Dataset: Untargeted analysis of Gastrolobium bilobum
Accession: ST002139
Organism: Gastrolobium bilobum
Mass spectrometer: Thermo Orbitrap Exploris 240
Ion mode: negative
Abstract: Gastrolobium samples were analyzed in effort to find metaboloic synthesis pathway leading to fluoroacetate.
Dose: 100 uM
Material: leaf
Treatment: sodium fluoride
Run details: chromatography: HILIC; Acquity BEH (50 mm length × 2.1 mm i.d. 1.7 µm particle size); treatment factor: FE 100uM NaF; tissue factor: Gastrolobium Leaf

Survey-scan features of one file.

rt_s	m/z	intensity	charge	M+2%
47	132.0384	6.7e4	-	-
48	146.9386	4.4e5	-	-
48	233.9430	1.8e5	-	-
48	357.0981	1.3e5	1	-
48	155.8657	7.5e4	-	-
48	197.0546	1.2e5	-	-
48	182.8966	5.7e4	-	-
48	135.0443	4.0e5	-	-
48	364.0887	2.9e5	-	-
48	250.0945	7.5e4	-	-
48	63.9926	6.0e4	-	-
48	337.0696	1.1e5	-	-
48	197.0333	9.2e4	-	-
48	498.0242	1.7e5	-	-
48	102.9568	5.6e4	-	-
48	366.9859	5.2e4	-	-
49	258.9159	1.9e5	-	-
49	279.9778	1.6e5	-	-
49	180.9730	6.2e4	-	-
49	134.8946	1.9e5	-	-
49	128.9596	1.8e5	-	-
49	348.1019	8.4e4	-	-
49	327.0873	5.6e4	-	-
49	93.0079	3.9e5	-	-
49	348.0337	1.1e5	-	-
49	227.0591	8.8e4	-	-
49	365.0920	6.8e4	-	-
49	134.0553	1.4e5	-	-
49	102.9488	9.9e4	-	-
50	280.0464	8.7e4	-	-
50	299.0655	5.8e4	-	-
50	231.9392	5.3e4	-	-
51	93.0206	1.4e5	-	-
51	312.9577	7.9e4	-	-
51	57.9757	7.3e4	-	-
51	231.9454	2.2e5	-	-
51	193.0302	8.9e4	-	-
51	227.0546	8.2e4	-	-
51	254.9436	6.8e4	-	-
51	398.0305	6.0e4	-	-
51	448.1824	5.4e4	-	-
51	305.0784	3.6e5	-	-
51	332.0975	1.2e5	-	-
51	261.9595	6.9e4	-	-
51	314.0319	6.7e4	-	-
51	191.0561	6.0e4	-	-
51	235.9409	5.7e4	-	-
51	143.0350	5.6e4	-	-
51	232.0809	5.5e4	-	-
51	362.8753	5.4e4	-	-
51	198.0399	4.2e5	-	-
51	262.9752	3.2e5	1	-
51	192.9287	9.9e4	-	-
51	136.8917	7.4e4	-	-
51	446.2230	6.3e4	-	-
51	331.0236	5.9e4	-	-
51	285.0979	5.7e4	-	-
52	135.0444	4.8e5	-	-
52	299.0408	1.4e5	-	-
52	366.1327	1.0e5	-	-
52	187.0612	9.0e4	-	-
52	345.1192	8.9e4	-	-
52	269.9490	5.2e4	-	-
52	307.0755	1.3e5	-	-
52	236.9760	1.1e5	-	-
52	171.0210	1.0e5	-	-
52	153.8686	7.4e4	-	-
52	234.9724	2.2e5	-	-
52	292.1052	1.2e5	-	-
52	320.9807	1.9e5	-	-
52	231.9779	1.4e5	-	-
52	131.0350	9.4e4	-	-
52	224.0789	8.0e4	-	-
52	252.9465	1.8e5	-	-
52	129.9758	1.5e5	-	-
52	213.8798	1.2e5	-	-
52	235.9707	8.4e4	-	-
52	189.9315	7.4e4	-	-
52	249.0368	9.9e4	-	-
52	215.8768	5.9e4	-	-
53	157.0507	1.1e5	-	-
53	157.0143	2.8e5	-	-
53	293.1761	6.0e4	-	-
53	324.0949	5.7e4	-	-
53	235.0585	3.9e5	1	-
53	231.0772	3.4e5	-	-
53	127.9244	9.2e4	-	-
53	93.0206	1.5e5	-	-
53	68.0016	1.5e5	-	-
53	162.9399	7.0e4	-	-
53	381.0676	6.3e4	-	-
53	72.9931	1.5e5	-	-
53	318.9394	7.4e4	-	-
53	142.9986	1.9e5	-	-
53	88.0040	1.1e5	-	-
53	99.9258	6.6e4	-	-
53	299.0770	6.3e4	-	-
53	197.8080	5.2e4	-	-
53	100.0040	5.0e5	-	-
53	126.9050	6.7e4	-	-
